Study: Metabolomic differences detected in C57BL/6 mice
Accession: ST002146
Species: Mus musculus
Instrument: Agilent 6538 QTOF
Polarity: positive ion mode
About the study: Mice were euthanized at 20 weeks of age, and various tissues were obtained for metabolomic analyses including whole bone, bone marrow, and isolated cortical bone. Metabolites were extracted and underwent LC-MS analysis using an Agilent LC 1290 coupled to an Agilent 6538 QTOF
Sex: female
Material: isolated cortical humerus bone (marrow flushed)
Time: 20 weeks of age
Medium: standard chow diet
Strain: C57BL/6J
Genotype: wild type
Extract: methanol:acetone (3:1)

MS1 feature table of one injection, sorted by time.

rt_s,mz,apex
21,570.911,1.3e3
21,923.812,1.1e3
22,131.959,4.7e3
22,291.110,2.9e3
22,389.243,2.5e3
22,128.140,2.3e3
22,312.033,2.3e3
22,252.959,1.9e3
22,323.039,1.7e3
22,300.983,1.6e3
22,363.076,1.2e3
22,303.135,1.2e3
23,164.139,5.4e3
23,139.121,2.8e3
23,188.026,2.6e3
23,203.061,1.6e3
23,455.114,1.3e3
23,115.975,1.3e3
23,361.144,1.1e3
25,107.965,5.3e3
25,289.155,4.1e3
25,107.070,3.6e3
25,104.958,3.5e3
25,120.078,2.4e3
25,431.060,2.4e3
25,259.114,1.8e3
25,130.962,1.3e3
25,434.939,1.3e3
25,486.371,1.2e3
26,288.150,2.3e3
26,200.945,1.8e3
26,141.134,1.5e3
26,365.127,1.4e3
27,146.978,4.3e3
27,268.958,3.4e3
27,161.013,2.9e3
27,204.058,2.6e3
27,177.010,2.1e3
27,213.007,2.1e3
27,189.010,2.1e3
27,163.125,1.5e3
27,419.271,1.4e3
27,132.099,1.4e3
27,177.144,1.3e3
27,499.046,1.3e3
27,447.283,1.3e3
27,366.011,1.2e3
27,413.261,1.1e3
29,130.155,4.8e3
29,746.881,1.3e3
29,447.290,1.2e3
29,174.125,1.1e3
30,151.126,4.6e3
30,311.002,1.6e3
31,106.062,3.0e3
31,191.024,2.0e3
31,447.901,1.8e3
31,608.883,1.3e3
31,116.106,1.2e3
33,355.148,1.5e3
33,108.903,1.3e3
34,175.030,4.7e3
34,245.095,3.3e3
34,262.129,2.0e3
34,170.959,1.4e3
34,399.305,1.4e3
34,118.968,1.3e3
34,296.990,1.3e3
34,610.910,1.3e3
34,719.852,1.2e3
34,638.903,1.2e3
36,298.965,4.5e3
36,111.088,2.6e3
36,233.072,2.1e3
36,383.269,1.5e3
36,341.260,1.1e3
37,214.136,6.0e3
37,255.054,3.6e3
37,291.116,3.4e3
37,252.965,2.6e3
37,317.116,2.0e3
37,113.105,1.8e3
37,174.010,1.2e3
37,391.029,1.2e3
38,120.983,5.1e3
38,176.141,3.9e3
38,459.010,1.1e3
40,706.885,1.3e3
40,463.296,1.3e3
40,610.902,1.2e3
40,340.028,1.2e3
40,678.892,1.1e3
41,319.145,3.1e3
41,260.044,1.4e3
41,219.054,1.4e3
41,263.081,1.2e3
42,305.154,5.5e3
42,369.252,1.8e3
42,269.991,1.7e3
42,365.133,1.3e3
